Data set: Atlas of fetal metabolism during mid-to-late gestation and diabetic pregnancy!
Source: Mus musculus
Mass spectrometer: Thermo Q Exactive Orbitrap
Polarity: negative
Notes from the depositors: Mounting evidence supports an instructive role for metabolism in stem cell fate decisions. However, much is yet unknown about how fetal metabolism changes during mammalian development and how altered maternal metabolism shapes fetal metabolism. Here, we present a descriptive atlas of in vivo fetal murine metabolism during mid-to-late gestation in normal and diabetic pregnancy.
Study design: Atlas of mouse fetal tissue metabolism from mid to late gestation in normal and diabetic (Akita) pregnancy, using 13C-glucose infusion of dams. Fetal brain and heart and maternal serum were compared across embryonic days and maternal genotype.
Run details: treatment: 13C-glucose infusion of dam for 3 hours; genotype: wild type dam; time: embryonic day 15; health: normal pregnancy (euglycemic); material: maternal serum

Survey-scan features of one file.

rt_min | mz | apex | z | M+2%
1.72 | 149.023 | 2.9e5 | - | -
1.72 | 270.170 | 2.9e5 | - | -
1.72 | 313.237 | 2.6e5 | - | -
1.72 | 210.149 | 2.4e5 | - | -
1.72 | 257.138 | 2.2e5 | - | -
1.72 | 295.153 | 2.0e5 | - | -
1.72 | 182.987 | 1.7e5 | - | -
1.72 | 478.292 | 1.7e5 | - | -
1.77 | 280.302 | 3.9e5 | - | -
1.77 | 429.154 | 3.9e5 | - | -
1.77 | 165.039 | 3.5e5 | - | -
1.77 | 476.276 | 2.8e5 | - | -
1.77 | 182.896 | 1.8e5 | - | -
1.77 | 135.039 | 1.5e5 | - | -
1.77 | 182.990 | 1.4e5 | - | -
1.81 | 341.279 | 4.0e5 | - | -
1.81 | 357.169 | 3.7e5 | - | -
1.81 | 433.234 | 3.3e5 | - | -
1.81 | 150.947 | 3.0e5 | - | -
1.81 | 279.122 | 2.4e5 | - | -
1.81 | 578.307 | 2.2e5 | - | -
1.81 | 151.038 | 2.0e5 | - | -
1.81 | 328.248 | 1.9e5 | - | -
1.81 | 540.328 | 1.8e5 | - | -
1.81 | 241.107 | 1.7e5 | - | -
1.81 | 311.149 | 1.5e5 | - | -
1.86 | 173.117 | 4.1e5 | - | -
1.86 | 554.307 | 4.0e5 | - | -
1.86 | 198.112 | 3.7e5 | - | -
1.86 | 185.117 | 3.6e5 | - | -
1.86 | 225.112 | 2.8e5 | - | -
1.86 | 309.206 | 2.7e5 | - | -
1.86 | 199.132 | 2.3e5 | - | -
1.86 | 311.221 | 2.1e5 | - | -
1.86 | 239.139 | 2.0e5 | - | -
1.86 | 358.185 | 1.9e5 | - | -
1.86 | 312.089 | 1.6e5 | - | -
1.86 | 344.270 | 1.5e5 | - | -
1.86 | 198.149 | 1.3e5 | - | -
1.90 | 285.205 | 3.2e5 | - | -
1.90 | 156.101 | 2.7e5 | - | -
1.90 | 435.249 | 2.5e5 | - | -
1.90 | 391.284 | 2.5e5 | - | -
1.90 | 227.128 | 2.0e5 | - | -
1.90 | 322.076 | 1.9e5 | - | -
1.90 | 407.206 | 1.5e5 | - | -
1.95 | 145.122 | 4.0e5 | - | -
1.95 | 285.125 | 4.0e5 | - | -
1.95 | 313.118 | 3.1e5 | - | -
1.95 | 253.071 | 2.8e5 | - | -
1.95 | 183.101 | 2.8e5 | - | -
1.95 | 375.180 | 2.0e5 | - | -
1.95 | 211.096 | 1.8e5 | - | -
1.95 | 175.132 | 1.4e5 | - | -
1.95 | 329.175 | 1.3e5 | - | -
1.95 | 139.075 | 1.3e5 | - | -
2.00 | 185.080 | 3.6e5 | - | -
2.00 | 187.096 | 3.5e5 | - | -
2.00 | 391.211 | 3.2e5 | - | -
2.00 | 169.085 | 2.5e5 | - | -
2.00 | 242.139 | 2.2e5 | - | -
2.00 | 215.091 | 2.2e5 | - | -
2.00 | 297.169 | 2.2e5 | - | -
2.00 | 238.126 | 2.1e5 | - | -
2.00 | 117.090 | 2.1e5 | - | -
2.00 | 213.112 | 2.0e5 | - | -
2.00 | 201.112 | 1.9e5 | - | -
2.00 | 241.143 | 1.9e5 | - | -
2.00 | 154.086 | 1.8e5 | - | -
2.00 | 267.086 | 1.6e5 | - | -
2.00 | 215.000 | 1.6e5 | - | -
2.00 | 227.091 | 1.6e5 | - | -
2.00 | 201.075 | 1.5e5 | - | -
2.00 | 171.065 | 1.5e5 | - | -
2.04 | 239.996 | 2.6e5 | - | -
2.04 | 113.023 | 1.2e5 | - | -
2.09 | 165.054 | 2.1e5 | - | -
2.09 | 137.023 | 1.8e5 | - | -
2.09 | 167.056 | 1.7e5 | - | -
2.09 | 182.936 | 1.5e5 | - | -
2.14 | 249.087 | 3.9e5 | - | -
2.14 | 171.011 | 2.4e5 | - | -
2.14 | 93.033 | 1.6e5 | - | -
2.14 | 203.001 | 1.4e5 | - | -
2.14 | 79.955 | 1.1e5 | - | -
2.14 | 170.100 | 5.6e4 | - | -
2.14 | 184.932 | 5.1e4 | - | -
2.19 | 91.020 | 3.7e5 | - | -
2.19 | 173.013 | 1.4e5 | - | -
2.19 | 172.982 | 1.1e5 | - | -
2.19 | 173.989 | 1.1e5 | - | -
2.19 | 172.996 | 9.2e4 | - | -
2.19 | 353.008 | 5.9e4 | - | -
2.19 | 214.987 | 5.3e4 | - | -
2.19 | 152.034 | 4.0e4 | - | -
2.24 | 179.010 | 2.9e5 | - | -
2.24 | 188.091 | 2.3e5 | - | -
2.24 | 243.022 | 1.9e5 | - | -
2.24 | 172.930 | 1.6e5 | - | -
2.24 | 173.015 | 1.4e5 | - | -
